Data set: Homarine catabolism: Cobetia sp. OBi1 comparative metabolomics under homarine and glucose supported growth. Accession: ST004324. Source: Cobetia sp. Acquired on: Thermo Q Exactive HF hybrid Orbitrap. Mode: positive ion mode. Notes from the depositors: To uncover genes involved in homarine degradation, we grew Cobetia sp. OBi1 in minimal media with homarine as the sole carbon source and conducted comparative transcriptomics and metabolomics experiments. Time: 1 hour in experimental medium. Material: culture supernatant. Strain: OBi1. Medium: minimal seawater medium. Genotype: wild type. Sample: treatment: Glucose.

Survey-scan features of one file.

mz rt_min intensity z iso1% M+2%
128.954 12.90 2.6e5 - - -
60.045 12.96 3.6e5 - - -
61.040 12.96 2.0e5 - - -
60.058 13.04 2.3e5 - - -
84.064 13.12 1.9e5 - - -
319.108 13.15 2.6e5 1 14 -
287.992 13.18 1.9e5 - - -
60.045 13.22 3.4e5 - - -
128.954 13.41 2.6e5 - - -
354.337 13.49 1.7e5 - - -
64.017 13.50 2.1e5 - - -
95.061 13.50 1.6e5 - - -
72.082 13.54 2.7e5 - - -
112.062 13.54 2.0e5 - - -
113.108 13.54 1.7e5 - - -
70.066 13.54 1.6e5 - - -
95.061 13.57 1.6e5 - - -
60.058 13.63 2.2e5 - - -
100.076 13.63 1.7e5 - - -
124.087 13.72 2.1e5 - - -
72.082 13.76 2.2e5 - - -
142.939 13.83 2.2e5 - - -
60.058 13.87 2.4e5 - - -
133.028 13.99 3.4e5 - - -
215.081 13.99 3.3e5 - - -
124.087 13.99 2.1e5 - - -
248.022 13.99 1.8e5 - - -
84.064 14.04 1.7e5 - - -
138.055 14.09 4.9e5 1 7 -
60.045 14.09 4.1e5 - - -
143.082 14.09 1.8e5 - - -
61.040 14.10 2.0e5 - - -
297.160 14.18 4.1e5 1 9 4
60.045 14.31 4.1e5 - - -
261.088 14.36 2.3e5 - - -
100.076 14.46 1.7e5 - - -
130.159 14.46 1.7e5 - - -
60.045 14.47 4.3e5 - - -
64.017 14.47 2.3e5 - - -
84.064 14.47 1.7e5 - - -
60.058 14.49 2.4e5 - - -
138.055 14.49 1.8e5 - - -
100.076 14.60 1.8e5 - - -
60.058 14.90 2.2e5 - - -
84.065 14.93 1.7e5 - - -
84.064 15.03 1.7e5 - - -
64.017 15.05 2.4e5 - - -
60.058 15.05 2.4e5 - - -
60.045 15.06 4.8e5 - - -
124.087 15.06 2.1e5 - - -
124.087 15.18 1.8e5 - - -
64.017 15.23 2.2e5 - - -
60.045 15.36 4.7e5 - - -
64.017 15.36 2.2e5 - - -
72.082 15.50 2.9e5 1 4 -
112.062 15.50 2.5e5 - - -
114.092 15.58 2.0e5 - - -
124.087 15.58 2.0e5 - - -
100.076 15.58 1.9e5 - - -
100.076 15.78 1.7e5 - - -
64.017 15.80 2.0e5 - - -
60.045 15.84 4.8e5 - - -
114.092 15.87 2.0e5 - - -
60.045 16.06 4.7e5 - - -
64.017 16.13 2.2e5 - - -
138.055 16.14 4.9e5 - - -
124.087 16.14 1.9e5 - - -
60.045 16.25 5.2e5 - - -
64.017 16.29 2.3e5 - - -
60.045 16.34 5.3e5 - - -
100.113 16.40 3.7e5 - - -
124.087 16.41 1.8e5 - - -
193.002 16.56 2.4e5 1 8 -
60.045 16.64 5.4e5 - - -
94.066 16.65 2.8e5 - - -
139.988 16.67 1.9e5 1 5 36
178.987 16.70 2.1e5 - - -
156.991 16.70 1.6e5 - - -
207.018 16.72 3.0e5 - - -
143.040 16.72 1.8e5 - - -
64.017 16.75 2.4e5 - - -
114.092 16.89 2.1e5 - - -
72.082 16.97 2.6e5 - - -
112.062 16.97 1.9e5 - - -
94.066 16.99 2.5e5 - - -
124.087 17.00 1.7e5 - - -
100.076 17.02 2.0e5 - - -
60.058 17.05 2.5e5 - - -
72.082 17.05 2.0e5 - - -
124.087 17.16 1.8e5 - - -
94.066 17.17 2.5e5 - - -
115.087 17.47 2.2e5 - - -
60.045 17.52 6.0e5 - - -
94.066 17.72 2.3e5 - - -
114.092 17.76 2.3e5 - - -
100.076 17.82 1.7e5 1 8 -
72.082 17.83 1.7e5 - - -
60.045 17.87 6.2e5 - - -
94.066 17.90 2.3e5 - - -
61.041 17.93 2.3e5 - - -
